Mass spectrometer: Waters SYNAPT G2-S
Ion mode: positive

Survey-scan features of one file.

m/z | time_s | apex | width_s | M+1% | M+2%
712.448 | 855 | 5.3e3 | 21 | - | -
317.062 | 855 | 5.2e3 | 51 | - | -
763.463 | 855 | 5.1e3 | 34 | - | -
463.220 | 855 | 4.7e3 | 48 | - | -
836.494 | 855 | 4.7e3 | 39 | - | -
515.259 | 855 | 4.4e3 | 30 | - | -
801.580 | 855 | 3.8e3 | 120 | - | -
441.295 | 855 | 3.8e3 | 34 | - | -
646.295 | 855 | 3.6e3 | 56 | - | -
335.073 | 855 | 3.5e3 | 51 | - | -
733.539 | 855 | 3.5e3 | 51 | - | -
789.477 | 855 | 3.2e3 | 18 | - | -
795.525 | 855 | 2.9e3 | 69 | - | -
759.496 | 855 | 2.3e3 | 39 | - | -
203.179 | 855 | 2.0e3 | 55 | - | -
834.527 | 859 | 8.3e3 | 21 | - | -
816.584 | 859 | 6.3e3 | 16 | - | -
689.530 | 859 | 5.2e3 | 26 | - | -
795.489 | 859 | 4.6e3 | 26 | - | -
766.472 | 859 | 4.5e3 | 30 | - | -
830.498 | 859 | 4.3e3 | 48 | - | -
561.280 | 859 | 3.3e3 | 48 | - | -
811.530 | 859 | 2.5e3 | 46 | - | -
601.514 | 859 | 2.3e3 | 73 | - | -
311.256 | 859 | 2.3e3 | 35 | - | -
786.534 | 859 | 2.2e3 | 35 | - | -
805.473 | 859 | 2.2e3 | 30 | - | -
749.524 | 859 | 2.0e3 | 56 | - | -
804.669 | 864 | 6.7e3 | 26 | 47 | -
177.111 | 864 | 6.5e3 | 21 | - | -
844.586 | 864 | 6.2e3 | 30 | - | -
791.533 | 864 | 5.1e3 | 12 | - | -
786.522 | 864 | 2.8e3 | 51 | - | -
557.284 | 867 | 8.4e3 | 25 | 31 | -
281.050 | 867 | 8.1e3 | 30 | - | -
595.240 | 867 | 7.6e3 | 25 | - | -
155.010 | 867 | 3.0e3 | 60 | - | -
310.309 | 871 | 6.3e3 | 60 | - | -
800.579 | 871 | 6.2e3 | 74 | - | -
293.225 | 871 | 3.4e3 | 34 | - | -
280.096 | 871 | 2.5e3 | 125 | - | -
363.171 | 876 | 9.1e3 | 26 | - | -
669.480 | 876 | 7.8e3 | 51 | - | -
311.236 | 876 | 4.6e3 | 39 | - | -
636.525 | 876 | 3.3e3 | 90 | - | -
600.504 | 876 | 2.4e3 | 26 | - | -
794.601 | 880 | 7.8e3 | 55 | 59 | -
483.363 | 880 | 5.3e3 | 18 | - | -
684.573 | 880 | 4.8e3 | 73 | 40 | -
768.587 | 880 | 4.3e3 | 48 | 64 | -
458.231 | 880 | 3.7e3 | 18 | - | -
842.598 | 880 | 3.2e3 | 51 | - | -
772.511 | 880 | 2.5e3 | 35 | - | -
778.460 | 880 | 2.1e3 | 30 | - | -
281.226 | 885 | 8.6e3 | 18 | - | -
267.210 | 885 | 3.8e3 | 26 | - | -
783.493 | 885 | 3.8e3 | 94 | - | -
699.593 | 885 | 3.6e3 | 81 | - | -
148.004 | 885 | 3.4e3 | 18 | - | -
675.511 | 885 | 2.0e3 | 21 | - | -
842.584 | 889 | 6.5e3 | 51 | 50 | -
816.484 | 889 | 5.1e3 | 25 | - | -
311.294 | 889 | 5.1e3 | 35 | - | -
534.390 | 889 | 4.8e3 | 18 | - | -
810.451 | 889 | 4.7e3 | 34 | 44 | -
833.499 | 889 | 3.7e3 | 60 | - | -
795.478 | 889 | 3.6e3 | 34 | - | -
728.513 | 889 | 3.5e3 | 21 | - | -
670.557 | 889 | 3.5e3 | 30 | - | -
743.535 | 889 | 3.1e3 | 51 | - | -
710.591 | 889 | 2.2e3 | 30 | - | -
772.543 | 894 | 7.5e3 | 48 | - | -
837.607 | 894 | 5.8e3 | 73 | - | -
719.517 | 894 | 5.2e3 | 67 | - | -
547.241 | 894 | 4.9e3 | 25 | - | -
126.022 | 894 | 3.6e3 | 25 | - | -
846.597 | 894 | 3.5e3 | 39 | 81 | -
553.250 | 894 | 3.5e3 | 16 | - | -
813.480 | 894 | 2.3e3 | 21 | - | -
721.505 | 897 | 7.5e3 | 21 | - | -
813.533 | 897 | 7.3e3 | 51 | - | -
635.521 | 897 | 7.0e3 | 99 | - | -
698.589 | 897 | 6.4e3 | 94 | - | -
801.504 | 897 | 5.1e3 | 26 | - | -
848.570 | 897 | 4.9e3 | 44 | 58 | -
804.489 | 897 | 4.1e3 | 44 | - | -
690.620 | 897 | 1.9e3 | 34 | - | -
771.531 | 897 | 1.8e3 | 26 | - | -
590.355 | 901 | 9.0e3 | 34 | - | -
833.508 | 901 | 6.7e3 | 39 | - | -
607.491 | 901 | 6.3e3 | 95 | 43 | -
723.492 | 901 | 5.8e3 | 48 | - | -
589.479 | 901 | 5.5e3 | 99 | 43 | -
621.542 | 901 | 4.5e3 | 104 | - | -
817.582 | 901 | 4.4e3 | 65 | - | -
845.717 | 901 | 3.5e3 | 104 | 66 | -
579.532 | 901 | 3.4e3 | 90 | - | -
387.286 | 901 | 3.3e3 | 60 | - | -
712.604 | 901 | 3.1e3 | 108 | - | -
603.532 | 901 | 2.9e3 | 48 | - | -
